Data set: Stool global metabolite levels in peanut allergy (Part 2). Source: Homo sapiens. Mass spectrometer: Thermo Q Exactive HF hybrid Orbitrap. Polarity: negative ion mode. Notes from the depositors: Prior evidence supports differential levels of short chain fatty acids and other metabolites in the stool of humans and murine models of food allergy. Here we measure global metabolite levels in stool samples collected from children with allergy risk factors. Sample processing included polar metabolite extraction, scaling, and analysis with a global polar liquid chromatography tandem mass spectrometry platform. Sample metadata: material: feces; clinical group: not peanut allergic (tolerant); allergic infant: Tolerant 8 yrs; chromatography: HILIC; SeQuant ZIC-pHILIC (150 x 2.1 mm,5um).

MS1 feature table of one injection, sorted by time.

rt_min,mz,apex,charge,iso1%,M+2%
9.24,153.0385,1.3e5,-,-,-
9.24,614.1934,1.2e5,1,29,-
9.24,237.0877,1.1e5,1,21,-
9.24,129.0605,9.4e4,-,-,-
9.24,473.1509,8.8e4,1,26,-
9.24,581.1835,7.5e4,-,-,-
9.24,96.9765,4.8e4,-,-,-
9.24,440.1410,4.2e4,-,-,-
9.26,282.0845,1.9e5,-,-,-
9.26,387.1884,1.2e5,-,-,-
9.26,239.1149,1.2e5,-,-,-
9.26,331.0968,9.1e4,1,21,-
9.26,105.0380,7.3e4,-,-,-
9.26,104.9993,7.1e4,-,-,-
9.26,253.0099,6.9e4,-,-,-
9.26,329.2192,6.6e4,-,-,-
9.26,321.0826,6.4e4,-,-,-
9.26,276.1087,5.6e4,-,-,-
9.26,292.1036,5.5e4,-,-,-
9.26,129.0550,5.3e4,-,-,-
9.26,370.1355,5.2e4,-,-,-
9.26,116.0937,5.2e4,-,-,-
9.26,258.1096,5.0e4,-,-,-
9.26,174.0404,4.6e4,-,-,-
9.26,116.0486,4.4e4,-,-,-
9.26,290.1795,4.2e4,-,-,-
9.26,145.0500,3.9e4,-,-,-
9.28,275.0773,2.2e5,1,15,10
9.28,88.0393,9.5e4,-,-,-
9.28,311.0885,9.0e4,-,-,-
9.28,401.1299,8.5e4,-,-,-
9.28,359.2300,6.9e4,-,-,-
9.28,365.1355,6.5e4,1,29,-
9.28,209.0564,4.7e4,-,-,-
9.28,123.9013,4.7e4,-,-,-
9.28,229.0182,4.6e4,-,-,-
9.28,129.0914,4.0e4,-,-,-
9.30,215.0558,1.7e5,-,-,-
9.30,159.1015,5.0e4,-,-,-
9.30,110.0239,4.3e4,-,-,-
